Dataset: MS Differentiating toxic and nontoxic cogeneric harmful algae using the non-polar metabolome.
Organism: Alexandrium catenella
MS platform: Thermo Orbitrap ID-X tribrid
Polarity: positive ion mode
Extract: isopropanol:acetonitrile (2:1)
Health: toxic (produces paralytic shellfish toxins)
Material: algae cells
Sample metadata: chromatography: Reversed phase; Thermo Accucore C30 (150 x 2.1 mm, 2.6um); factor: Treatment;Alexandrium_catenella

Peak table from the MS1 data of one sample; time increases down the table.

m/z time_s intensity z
904.833 538 1.4e6 -
829.726 538 9.7e5 1
978.864 538 6.2e5 1
1249.010 538 4.7e5 -
926.817 539 4.4e6 1
1170.963 539 2.5e6 1
1175.919 539 7.4e5 1
1020.917 539 6.3e5 1
931.773 539 4.8e5 -
742.650 539 4.2e5 -
1185.961 541 4.5e5 1
1161.882 542 2.3e6 1
1227.005 542 9.6e5 1
1241.021 542 7.3e5 1
1201.934 543 6.8e5 -
990.936 543 4.2e5 1
436.342 543 4.5e5 -
1099.887 544 1.5e6 1
1165.010 544 9.6e5 1
1179.026 544 7.4e5 1
933.788 544 4.4e5 1
983.804 544 3.5e6 1
928.833 544 3.0e6 1
1196.979 544 2.2e6 1
1202.938 544 6.2e5 -
1028.864 544 5.6e5 1
1068.916 544 5.4e5 -
890.817 544 3.9e5 -
1048.927 545 2.5e6 1
907.773 545 1.2e6 1
1062.942 546 2.0e6 1
864.802 546 1.4e6 1
972.896 546 1.2e6 1
1072.948 546 1.0e6 1
986.911 546 9.6e5 1
1913.648 546 7.2e5 1
1006.880 546 6.8e5 1
912.838 546 5.7e5 1
994.880 546 4.9e5 1
1887.632 547 7.1e5 1
